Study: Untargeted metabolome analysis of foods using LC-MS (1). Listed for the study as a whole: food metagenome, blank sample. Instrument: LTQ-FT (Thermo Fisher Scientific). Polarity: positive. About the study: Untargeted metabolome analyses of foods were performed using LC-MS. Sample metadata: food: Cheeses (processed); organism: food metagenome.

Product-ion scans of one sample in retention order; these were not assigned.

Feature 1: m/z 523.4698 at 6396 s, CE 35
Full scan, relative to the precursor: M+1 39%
-----
211.2505 151
235.2590 291
239.1760 125
344.0662 99
377.8636 53
395.0984 67
411.2425 38
415.6634 38
418.1354 192
418.7943 132
434.3135 57
435.8747 170
448.9011 51
449.9297 130
467.1692 46
478.7983 999
479.7338 500
484.3096 70
491.9464 192
493.2438 161
495.2028 30
496.4185 129
503.0462 32
503.9117 118
507.9459 170
509.1273 80
514.0834 30
515.2889 100
-----

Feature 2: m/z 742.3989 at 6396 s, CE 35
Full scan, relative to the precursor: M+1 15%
-----
284.2623 276
369.3384 146
382.9802 475
397.0101 153
455.9285 94
468.2444 212
478.3977 123
496.3011 999
526.2154 114
549.4128 182
567.4094 847
577.1671 121
595.3444 656
607.3669 214
613.7993 254
651.7269 101
653.0484 169
659.6909 568
715.7619 114
722.2659 400
724.7975 166
735.6713 418
-----

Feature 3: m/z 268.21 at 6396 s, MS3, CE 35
-----
212.0670 999
252.1037 60
-----

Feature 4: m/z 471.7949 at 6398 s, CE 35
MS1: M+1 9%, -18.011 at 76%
-----
223.2800 77
246.1852 82
262.0095 49
346.0766 30
365.8977 42
367.1208 88
384.7647 69
394.9734 58
401.9696 119
407.4843 138
410.9513 27
412.8402 271
416.3764 79
426.1126 32
428.8300 83
434.1339 366
435.1385 304
448.3167 276
450.6878 196
451.4059 431
453.9715 999
457.4100 669
458.3471 43
460.0788 218
462.6948 137
467.1262 186
-----

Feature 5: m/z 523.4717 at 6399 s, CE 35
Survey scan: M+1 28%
-----
210.8947 140
316.9147 57
367.0604 139
416.6652 268
417.7872 203
434.4495 300
448.7869 240
449.7462 329
451.5023 101
468.0041 79
475.3418 147
477.0602 60
477.8130 23
478.8397 999
479.6950 640
485.7994 293
486.7715 194
496.3257 166
497.6088 96
499.4301 120
500.7712 302
501.4698 331
508.8675 66
509.5501 177
514.3615 208
-----

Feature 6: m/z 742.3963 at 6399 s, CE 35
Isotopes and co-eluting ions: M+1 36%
-----
312.3806 67
338.3994 180
342.2312 182
383.1993 231
397.2777 152
478.5496 77
496.4500 313
567.7393 73
595.4819 999
612.7365 221
643.4845 467
667.7649 745
668.6841 179
694.9680 130
696.8985 205
698.6810 229
705.0580 221
713.7162 91
726.1985 311
-----

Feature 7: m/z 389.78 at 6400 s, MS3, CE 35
-----
283.8593 624
301.8004 75
345.8251 999
346.8214 47
361.9531 54
364.1683 34
-----

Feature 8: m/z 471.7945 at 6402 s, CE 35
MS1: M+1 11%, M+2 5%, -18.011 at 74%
-----
444.6338 999
453.8919 527
455.8221 496
462.7487 703
465.5780 350
-----

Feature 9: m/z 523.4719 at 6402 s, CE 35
-----
416.7310 236
417.8224 103
433.7596 104
448.9345 93
449.8331 309
451.7275 146
456.8657 177
459.1234 210
477.0268 140
477.9109 459
478.7490 999
479.6999 611
481.8615 185
485.8363 177
487.0135 307
495.0078 213
496.6769 364
497.3399 92
498.7334 263
500.0242 166
502.1439 56
506.0706 51
508.8513 71
509.5155 237
510.7100 98
513.1313 137
514.1046 461
514.8882 253
-----

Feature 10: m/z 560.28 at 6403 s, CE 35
-----
168.9545 29
186.1378 71
217.1676 74
245.0830 859
247.0757 116
315.0490 29
316.1177 49
392.3046 999
393.3245 34
403.3705 80
431.0362 76
435.5157 92
476.9335 222
480.2832 62
480.9341 112
486.9138 70
503.7309 40
512.6861 131
515.7171 54
516.6179 34
519.1857 86
522.8885 754
525.5038 120
532.2642 115
537.9228 217
539.6760 141
542.3378 352
551.8026 374
-----

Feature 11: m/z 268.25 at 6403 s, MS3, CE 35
-----
212.0488 999
251.9161 105
-----

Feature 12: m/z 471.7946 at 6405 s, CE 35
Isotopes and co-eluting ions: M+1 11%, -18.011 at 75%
-----
261.8706 161
287.8997 38
319.2954 53
356.1903 56
390.0169 38
396.1453 94
396.9045 97
402.4303 73
407.1322 102
409.8001 53
412.7356 207
431.7046 132
434.7502 194
438.9143 235
441.8448 64
443.6628 117
448.2479 337
451.3703 232
453.9530 999
462.1573 264
466.3813 364
-----

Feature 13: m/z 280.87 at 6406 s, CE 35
-----
249.0174 94
252.7708 43
259.9511 42
262.8301 934
265.0730 999
272.2326 55
-----

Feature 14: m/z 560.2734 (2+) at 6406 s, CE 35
-----
217.2838 138
224.5869 91
244.9792 773
316.0424 93
392.4438 319
413.5509 97
420.8303 114
425.0460 69
453.0007 212
473.1146 71
476.7858 150
479.8018 88
480.9966 167
486.7606 196
493.5563 300
516.4266 335
522.0182 135
522.7787 63
523.7549 111
524.4546 249
531.4689 163
540.2504 343
546.7920 143
550.7216 542
552.0120 168
805.4822 999
869.9140 105
973.3710 93
-----

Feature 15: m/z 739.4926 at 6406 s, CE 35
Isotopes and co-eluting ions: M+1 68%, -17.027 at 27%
-----
649.5671 419
650.8259 76
656.6884 58
665.6050 999
666.6082 30
677.6162 23
687.4101 48
693.6208 31
696.9321 44
702.2687 91
723.2823 66
-----

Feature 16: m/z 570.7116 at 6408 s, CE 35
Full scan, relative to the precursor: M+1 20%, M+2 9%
-----
480.8297 146
496.8871 999
498.3831 63
-----

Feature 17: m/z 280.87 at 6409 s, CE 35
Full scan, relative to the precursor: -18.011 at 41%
-----
193.0338 190
224.0777 38
248.8871 51
252.9235 21
262.9185 870
265.1535 999
272.0706 61
-----

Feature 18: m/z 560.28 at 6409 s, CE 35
-----
245.1379 634
316.2997 70
328.1477 46
333.3726 366
392.3300 999
486.7965 100
518.5682 272
519.3768 115
522.5947 207
525.5893 172
531.3054 62
539.2219 96
541.6301 116
542.3723 80
-----

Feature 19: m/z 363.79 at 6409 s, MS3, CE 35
-----
273.9091 42
291.8492 82
318.8513 999
319.9346 871
336.5743 57
-----

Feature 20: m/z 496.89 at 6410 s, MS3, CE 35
-----
406.8864 999
422.8336 792
423.9091 56
424.9161 162
440.4760 214
452.9240 193
468.6949 518
-----

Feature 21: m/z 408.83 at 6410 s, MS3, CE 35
-----
318.9352 999
-----

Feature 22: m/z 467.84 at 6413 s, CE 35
-----
363.9821 42
376.9335 37
377.9188 37
408.8496 999
421.0605 29
427.2565 133
444.6762 31
450.1349 93
451.4143 69
452.2105 54
458.8889 162
-----

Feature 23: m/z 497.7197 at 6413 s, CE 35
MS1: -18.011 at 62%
-----
428.2313 514
459.6269 754
468.6192 999
480.3107 303
-----

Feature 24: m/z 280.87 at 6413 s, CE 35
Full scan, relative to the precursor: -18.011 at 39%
-----
222.7458 32
240.0905 20
262.9386 999
265.0472 793
265.9768 44
280.8682 61
-----

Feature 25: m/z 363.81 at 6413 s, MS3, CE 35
-----
273.7261 24
291.7785 95
318.8561 979
319.8786 999
335.8582 32
-----

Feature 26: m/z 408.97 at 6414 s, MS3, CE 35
-----
318.9006 999
-----

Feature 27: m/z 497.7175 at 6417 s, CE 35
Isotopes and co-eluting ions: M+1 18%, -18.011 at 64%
-----
298.2232 135
363.8274 398
408.0227 115
422.9142 129
436.8357 76
441.7043 162
452.0909 104
453.3016 423
456.9005 309
460.3176 335
460.9455 373
469.4432 342
477.7434 60
479.8054 766
480.5246 450
483.7843 211
488.4726 999
-----

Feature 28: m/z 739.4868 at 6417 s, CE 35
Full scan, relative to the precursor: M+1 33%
-----
429.1504 23
530.6446 110
539.9366 30
649.6866 465
650.8059 151
665.5950 999
666.5927 108
694.0904 34
695.3542 98
730.4619 130
-----

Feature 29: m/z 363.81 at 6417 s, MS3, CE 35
-----
291.7818 80
318.8824 999
319.8586 797
-----

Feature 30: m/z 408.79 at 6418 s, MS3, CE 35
-----
318.9264 999
-----

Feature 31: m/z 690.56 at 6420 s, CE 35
-----
600.0520 116
632.7292 184
645.1801 629
653.4898 999
662.6860 167
-----

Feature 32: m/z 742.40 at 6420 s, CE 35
-----
337.8777 108
371.2635 130
468.5292 236
478.4229 94
480.5685 205
482.3488 202
496.3688 999
567.6805 258
577.2612 195
595.4427 752
625.3693 92
631.8520 310
651.7488 666
652.7187 172
667.4337 358
668.4070 174
714.5894 412
716.3943 151
717.6555 409
723.3502 522
724.2601 157
-----

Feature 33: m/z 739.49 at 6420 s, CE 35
-----
639.9366 55
649.6954 284
650.7040 24
665.7325 999
666.6788 298
668.3151 77
693.4830 33
702.3181 62
724.4973 30
730.6870 87
-----
